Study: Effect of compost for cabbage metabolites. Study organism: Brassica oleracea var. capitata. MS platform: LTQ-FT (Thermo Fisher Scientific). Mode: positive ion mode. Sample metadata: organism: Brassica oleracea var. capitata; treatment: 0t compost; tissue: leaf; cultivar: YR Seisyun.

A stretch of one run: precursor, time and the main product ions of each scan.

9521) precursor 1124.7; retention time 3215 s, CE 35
strong (>30%): 1065.7 1066.7
medium (5-30%): 994.7 995.6 1105.7 1106.7
weak (<5%): 1038.7 1096.7

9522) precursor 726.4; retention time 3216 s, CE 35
strong (>30%): 596.4 609.4 708.3
medium (5-30%): 318.5 595.5 597.4 613.5 614.5 707.7
weak (<5%): 447.1

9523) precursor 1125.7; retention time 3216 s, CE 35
strong (>30%): 1066.7 1067.6
medium (5-30%): 995.7 1066.1 1106.7 1107.7
weak (<5%): 996.6 1038.6 1096.7

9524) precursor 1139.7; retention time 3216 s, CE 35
strong (>30%): 1081.5 1121.6
weak (<5%): 1010.5 1053.6

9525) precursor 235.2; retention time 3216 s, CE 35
strong (>30%): 86.1
medium (5-30%): 118.1

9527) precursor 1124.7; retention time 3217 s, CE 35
strong (>30%): 1065.6 1066.6
medium (5-30%): 995.6 1105.7 1106.7
weak (<5%): 994.5 1038.6 1096.7

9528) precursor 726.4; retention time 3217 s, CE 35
strong (>30%): 596.4 609.4 708.3
medium (5-30%): 403.3 595.3 608.4 613.4 707.5
weak (<5%): 508.7 597.5

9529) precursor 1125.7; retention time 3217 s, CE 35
strong (>30%): 1066.6 1067.7
medium (5-30%): 995.7 996.7 1106.7 1107.7
weak (<5%): 1039.7 1096.6 1097.7

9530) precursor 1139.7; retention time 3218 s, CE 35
strong (>30%): 1081.6 1121.7
weak (<5%): 1010.6

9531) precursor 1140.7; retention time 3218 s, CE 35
strong (>30%): 1081.6 1082.6 1121.7 1122.6
weak (<5%): 1010.6 1011.5 1054.6 1111.6 1112.6

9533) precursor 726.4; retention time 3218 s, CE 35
strong (>30%): 596.4 609.3 708.1
medium (5-30%): 577.5 595.2 597.5 613.3 614.6 627.7
weak (<5%): 369.6

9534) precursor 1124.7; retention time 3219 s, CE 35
strong (>30%): 1065.7 1066.7
medium (5-30%): 994.6 995.6 1105.7 1106.7
weak (<5%): 1037.8 1038.7 1095.7 1096.6

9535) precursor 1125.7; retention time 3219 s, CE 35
strong (>30%): 1066.6 1067.7
medium (5-30%): 996.6 1106.7 1107.7
weak (<5%): 995.7 1038.6 1039.7 1096.8 1097.7

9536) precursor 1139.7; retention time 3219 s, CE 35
strong (>30%): 1081.6 1121.6
weak (<5%): 1010.6

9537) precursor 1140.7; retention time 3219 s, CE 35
strong (>30%): 1081.6 1082.6 1121.6 1122.6
medium (5-30%): 1010.6
weak (<5%): 1011.6 1111.6

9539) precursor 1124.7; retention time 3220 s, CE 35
strong (>30%): 1065.6 1066.6
medium (5-30%): 994.6 995.6 1105.7 1106.7
weak (<5%): 1038.6 1096.6

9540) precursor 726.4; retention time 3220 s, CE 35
strong (>30%): 596.4 609.4 613.4 708.4
medium (5-30%): 515.6 595.8 597.5 608.6 614.6 707.7

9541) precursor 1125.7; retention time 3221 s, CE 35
strong (>30%): 1066.6 1067.6
medium (5-30%): 995.6 996.6 1106.6 1107.7
weak (<5%): 1039.7 1096.7 1097.7

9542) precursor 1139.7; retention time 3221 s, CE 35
strong (>30%): 1081.6 1121.6
medium (5-30%): 1080.9
weak (<5%): 1010.6

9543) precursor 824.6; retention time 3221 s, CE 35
strong (>30%): 529.5 593.7 609.5 611.6 717.5 806.7
medium (5-30%): 335.2 555.1 567.2 595.4

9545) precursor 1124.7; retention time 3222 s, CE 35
strong (>30%): 1065.7 1066.7
medium (5-30%): 994.6 995.6 1105.7 1106.6
weak (<5%): 1037.6 1038.7 1096.8

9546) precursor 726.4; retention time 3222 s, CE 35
strong (>30%): 596.4 609.3 707.6 708.4
medium (5-30%): 587.4 595.3 608.1 613.4 614.5 623.5

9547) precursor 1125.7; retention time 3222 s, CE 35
strong (>30%): 1066.6 1067.6
medium (5-30%): 995.6 1106.6 1107.7
weak (<5%): 996.7 1096.6

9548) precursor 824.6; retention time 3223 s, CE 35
strong (>30%): 335.3 529.4 609.4 611.5 703.5
medium (5-30%): 337.6 626.6 706.9 771.2 806.4

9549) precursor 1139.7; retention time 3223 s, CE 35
strong (>30%): 1081.6 1121.6
weak (<5%): 1010.7 1111.6

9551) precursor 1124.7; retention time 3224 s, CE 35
strong (>30%): 1065.6 1066.7
medium (5-30%): 994.6 995.6 1105.7 1106.6
weak (<5%): 1037.7 1038.7 1095.6 1096.7

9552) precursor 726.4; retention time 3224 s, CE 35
strong (>30%): 596.4 608.7 609.5 613.5 707.4 708.3
medium (5-30%): 525.4 595.5 614.4 709.3

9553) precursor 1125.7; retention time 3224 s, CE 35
strong (>30%): 1066.6 1067.6
medium (5-30%): 995.6 996.6 1106.6 1107.7
weak (<5%): 1039.6 1096.7 1097.7

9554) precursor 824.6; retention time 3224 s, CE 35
strong (>30%): 335.3 529.4 554.8 609.5 611.5 703.5
medium (5-30%): 651.8 771.4 805.5 806.3

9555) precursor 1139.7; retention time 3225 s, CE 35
strong (>30%): 1081.6 1121.7
weak (<5%): 1010.5 1053.6

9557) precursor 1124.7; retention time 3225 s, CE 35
strong (>30%): 1065.6 1066.7
medium (5-30%): 994.6 995.7 1105.7 1106.6
weak (<5%): 863.5 1038.7 1095.8 1096.6

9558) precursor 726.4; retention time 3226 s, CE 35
strong (>30%): 596.5 609.4 707.3 708.4
medium (5-30%): 263.1 595.8 608.5 613.3 614.3 644.7

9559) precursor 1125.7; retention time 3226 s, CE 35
strong (>30%): 1066.8 1067.7
medium (5-30%): 995.6 1066.1 1106.7 1107.7
weak (<5%): 996.7 1038.8 1039.7 1097.8

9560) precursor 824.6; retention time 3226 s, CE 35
strong (>30%): 335.4 529.4 609.5 611.3
medium (5-30%): 567.3 613.9 703.7 755.4 786.3 806.7

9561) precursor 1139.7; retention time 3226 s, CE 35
strong (>30%): 1081.6 1121.6
medium (5-30%): 1081.0
weak (<5%): 1010.6 1111.5

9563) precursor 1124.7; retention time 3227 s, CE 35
strong (>30%): 1065.7 1066.6
medium (5-30%): 994.6 995.7 1105.8 1106.8
weak (<5%): 1038.6 1096.7

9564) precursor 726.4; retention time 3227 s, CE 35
strong (>30%): 596.3 708.2
medium (5-30%): 609.4 613.3 679.8 707.4 708.9
weak (<5%): 526.3 597.4 608.3

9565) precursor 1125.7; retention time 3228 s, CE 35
strong (>30%): 1066.6 1067.6
medium (5-30%): 995.6 996.6 1106.6 1107.6
weak (<5%): 1039.7 1097.8

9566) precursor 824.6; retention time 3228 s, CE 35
strong (>30%): 333.2 529.3 609.4 611.5 703.6 771.2 806.2
medium (5-30%): 335.6 755.6 806.9

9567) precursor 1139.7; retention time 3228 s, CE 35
strong (>30%): 1081.6 1121.6
weak (<5%): 1010.6 1111.7

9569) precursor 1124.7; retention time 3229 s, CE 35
strong (>30%): 1065.7 1066.7
medium (5-30%): 995.7 1105.7 1106.7
weak (<5%): 994.7

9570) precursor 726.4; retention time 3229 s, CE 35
strong (>30%): 596.4 708.1
medium (5-30%): 595.5 597.6 609.2 613.3 694.5 707.3 708.7
weak (<5%): 455.2

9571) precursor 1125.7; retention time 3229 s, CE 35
strong (>30%): 1066.6 1067.6
medium (5-30%): 995.6 996.6 1066.0 1106.7 1107.7
weak (<5%): 1039.6 1096.7 1097.7

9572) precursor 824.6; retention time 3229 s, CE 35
strong (>30%): 529.3 569.4 609.4 611.4 660.6 703.4 806.5
medium (5-30%): 627.4 661.7 815.0

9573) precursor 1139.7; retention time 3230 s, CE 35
strong (>30%): 1081.6 1121.6
weak (<5%): 1010.6

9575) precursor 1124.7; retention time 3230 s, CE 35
strong (>30%): 1065.7 1066.6
medium (5-30%): 994.6 995.7 1105.7 1106.7
weak (<5%): 1037.6 1038.8 1095.6

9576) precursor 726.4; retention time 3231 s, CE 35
strong (>30%): 596.4 609.2 707.7 708.3
medium (5-30%): 597.4 612.7 613.4
weak (<5%): 301.0 335.5 469.6

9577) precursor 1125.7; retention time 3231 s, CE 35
strong (>30%): 1066.6 1067.7
medium (5-30%): 996.6 1106.6 1107.6
weak (<5%): 995.6 1097.6

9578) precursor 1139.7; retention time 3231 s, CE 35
strong (>30%): 1081.5 1121.5
weak (<5%): 1010.5 1053.7 1111.5

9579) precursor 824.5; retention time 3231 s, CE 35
strong (>30%): 335.4 529.4 548.1 609.5 611.5 806.3
medium (5-30%): 593.3 595.6 610.4 815.3

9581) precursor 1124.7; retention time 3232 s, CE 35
strong (>30%): 1065.7 1066.6
medium (5-30%): 994.6 995.6 1105.7 1106.7
weak (<5%): 1037.6 1038.6 1095.6 1096.6

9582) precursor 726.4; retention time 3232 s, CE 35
strong (>30%): 596.5 708.2
medium (5-30%): 609.3 613.3 707.5
weak (<5%): 397.1 595.8 608.4 612.3 709.3

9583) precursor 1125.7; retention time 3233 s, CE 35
strong (>30%): 1066.9 1067.7
medium (5-30%): 995.8 996.6 1066.1 1106.7 1107.7
weak (<5%): 1039.7 1096.7 1097.6

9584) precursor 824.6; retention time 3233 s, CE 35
strong (>30%): 335.4 529.3 609.5 611.4
medium (5-30%): 515.2 627.3 661.5 704.7 737.4 806.4

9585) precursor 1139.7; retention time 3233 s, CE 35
strong (>30%): 1081.6 1121.6
weak (<5%): 1010.8 1053.6 1111.5

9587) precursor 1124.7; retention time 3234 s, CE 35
strong (>30%): 1065.6 1066.6
medium (5-30%): 995.7 1105.6 1106.7
weak (<5%): 994.5 1038.8 1096.5

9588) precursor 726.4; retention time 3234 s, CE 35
strong (>30%): 596.5 609.3 708.2
medium (5-30%): 441.1 485.3 595.9 597.7 613.5 709.2
weak (<5%): 514.4

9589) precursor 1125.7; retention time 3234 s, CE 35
strong (>30%): 1066.6 1067.6
medium (5-30%): 995.7 996.7 1065.9 1106.6 1107.7
weak (<5%): 1039.7 1097.7

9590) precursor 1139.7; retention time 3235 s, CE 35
strong (>30%): 1081.6 1121.6
weak (<5%): 1010.6 1111.6

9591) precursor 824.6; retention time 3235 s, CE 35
strong (>30%): 554.8 595.3 611.6
medium (5-30%): 335.6 529.2 548.6 673.5 694.0 750.1 755.6

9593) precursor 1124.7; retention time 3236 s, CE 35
strong (>30%): 1065.7 1066.7
medium (5-30%): 994.5 995.6 1105.6 1106.6
weak (<5%): 1037.7 1038.7 1095.6 1096.7

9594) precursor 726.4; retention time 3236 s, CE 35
strong (>30%): 596.5 708.1
medium (5-30%): 595.7 608.5 609.5 613.5 706.9
weak (<5%): 317.3 599.1 638.5

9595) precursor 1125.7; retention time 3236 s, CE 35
strong (>30%): 1066.6 1067.6
medium (5-30%): 995.6 1106.6 1107.7
weak (<5%): 996.6 1039.6 1096.5 1097.7

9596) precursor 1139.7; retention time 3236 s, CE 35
strong (>30%): 1081.6 1121.6
weak (<5%): 1010.6 1053.6

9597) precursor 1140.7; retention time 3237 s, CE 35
strong (>30%): 1081.6 1082.6 1122.6
medium (5-30%): 1121.7
weak (<5%): 1010.7 1011.6 1054.7

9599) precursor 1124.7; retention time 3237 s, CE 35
strong (>30%): 1065.8 1066.7 1106.6
medium (5-30%): 994.6 995.6 1105.7
weak (<5%): 1038.6 1096.7

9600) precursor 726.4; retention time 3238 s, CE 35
strong (>30%): 596.5 609.2 708.3
medium (5-30%): 283.1 428.8 516.5 597.5 613.5 682.6 707.3

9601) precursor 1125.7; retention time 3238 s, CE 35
strong (>30%): 1066.6 1067.6
medium (5-30%): 995.7 996.7 1106.6 1107.6
weak (<5%): 1038.6 1039.7 1096.6 1097.8

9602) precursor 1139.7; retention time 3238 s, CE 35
strong (>30%): 1081.6 1121.6
weak (<5%): 1010.6 1053.7 1111.5

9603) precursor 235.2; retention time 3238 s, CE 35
strong (>30%): 86.1
medium (5-30%): 118.2

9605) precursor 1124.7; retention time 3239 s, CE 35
strong (>30%): 1065.7 1066.6
medium (5-30%): 994.6 995.7 1105.7 1106.7
weak (<5%): 1037.7 1038.7 1095.6 1096.7

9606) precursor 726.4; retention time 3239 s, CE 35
strong (>30%): 596.5 708.3
medium (5-30%): 595.6 608.4 609.3 613.7 707.5
weak (<5%): 318.4 597.5 614.5

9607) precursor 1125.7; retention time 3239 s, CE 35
strong (>30%): 1066.6 1067.6
medium (5-30%): 995.6 996.6 1106.6 1107.7
weak (<5%): 1039.7 1097.6

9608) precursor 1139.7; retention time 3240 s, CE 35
strong (>30%): 1081.6 1121.6
weak (<5%): 1010.5

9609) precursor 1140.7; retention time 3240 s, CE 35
strong (>30%): 1081.6 1082.6 1122.6
medium (5-30%): 1121.6
weak (<5%): 1010.6 1011.6 1054.6

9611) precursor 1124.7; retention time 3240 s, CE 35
strong (>30%): 1065.7 1066.6
medium (5-30%): 994.6 995.7 1105.7 1106.6
weak (<5%): 1037.7 1038.7 1095.6 1096.7

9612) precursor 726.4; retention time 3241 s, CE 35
strong (>30%): 596.4 708.2
medium (5-30%): 595.8 597.6 609.2 613.6 707.4
weak (<5%): 469.3 552.4 614.6

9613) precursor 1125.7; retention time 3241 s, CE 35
strong (>30%): 1066.6 1067.6
medium (5-30%): 995.8 996.7 1106.6 1107.6
weak (<5%): 1038.6 1039.6 1097.7

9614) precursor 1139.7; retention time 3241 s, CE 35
strong (>30%): 1081.6 1121.6
weak (<5%): 1010.5

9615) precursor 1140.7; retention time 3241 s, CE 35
strong (>30%): 1081.7 1082.7 1121.6 1122.7
weak (<5%): 1010.6 1011.6

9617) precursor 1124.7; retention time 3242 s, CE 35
strong (>30%): 1065.7 1066.6
medium (5-30%): 994.6 995.6 1105.7 1106.6
weak (<5%): 1037.7 1038.6 1096.7

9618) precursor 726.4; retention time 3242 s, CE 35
strong (>30%): 596.4 708.2
medium (5-30%): 597.4 609.3 613.5 707.5
weak (<5%): 294.2 709.1

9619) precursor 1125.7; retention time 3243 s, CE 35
strong (>30%): 1066.6 1067.6
medium (5-30%): 995.6 996.6 1106.7 1107.7
weak (<5%): 1038.7 1039.6 1096.6

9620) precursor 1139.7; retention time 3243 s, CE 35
strong (>30%): 1081.6 1121.6
weak (<5%): 1010.7

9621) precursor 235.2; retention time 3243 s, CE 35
strong (>30%): 86.1
medium (5-30%): 118.2

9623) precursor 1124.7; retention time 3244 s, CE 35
strong (>30%): 1065.6 1066.6
medium (5-30%): 994.6 995.7 1105.6 1106.6
weak (<5%): 1037.8 1038.8 1095.6 1096.8

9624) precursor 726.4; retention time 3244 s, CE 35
strong (>30%): 596.3 609.4 708.3
medium (5-30%): 597.3 608.1 613.6 707.7 709.1
weak (<5%): 617.6 635.1

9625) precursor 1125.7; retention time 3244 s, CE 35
strong (>30%): 1066.6 1067.6
medium (5-30%): 995.7 1106.7 1107.7
weak (<5%): 996.7 1096.7

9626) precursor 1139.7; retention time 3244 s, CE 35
strong (>30%): 1081.6 1121.6
weak (<5%): 1010.4 1053.7

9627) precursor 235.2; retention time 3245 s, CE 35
strong (>30%): 86.2
medium (5-30%): 118.1

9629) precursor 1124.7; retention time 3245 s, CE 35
strong (>30%): 1065.6 1066.7
medium (5-30%): 994.6 995.6 1105.6 1106.6
weak (<5%): 1037.7 1038.8 1095.6

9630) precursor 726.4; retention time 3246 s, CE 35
strong (>30%): 596.4 708.3
medium (5-30%): 379.1 595.7 608.5 609.2 613.4 707.6 709.3
weak (<5%): 597.5

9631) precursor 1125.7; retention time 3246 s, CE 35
strong (>30%): 1066.7 1067.7
medium (5-30%): 995.6 996.6 1066.0 1096.7 1106.7 1107.7
weak (<5%): 1038.9 1097.8

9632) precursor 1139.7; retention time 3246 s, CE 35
strong (>30%): 1081.6 1121.6
weak (<5%): 1010.6 1111.6

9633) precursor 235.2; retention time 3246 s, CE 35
strong (>30%): 86.1
medium (5-30%): 118.1

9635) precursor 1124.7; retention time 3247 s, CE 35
strong (>30%): 1065.7 1066.7
medium (5-30%): 994.6 995.7 1105.7 1106.7
weak (<5%): 1038.7 1095.6 1096.7

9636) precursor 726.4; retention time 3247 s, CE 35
strong (>30%): 596.6 609.4 708.0
medium (5-30%): 527.7 596.0 597.7 608.3 611.2 613.3 614.6

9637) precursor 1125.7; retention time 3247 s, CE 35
strong (>30%): 1066.7 1067.6
medium (5-30%): 995.6 996.6 1066.1 1106.6 1107.6
weak (<5%): 1038.6 1096.6 1097.7

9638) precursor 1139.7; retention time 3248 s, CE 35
strong (>30%): 1081.6 1121.6
weak (<5%): 1010.6

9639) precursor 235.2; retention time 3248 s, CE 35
strong (>30%): 86.1
medium (5-30%): 118.1
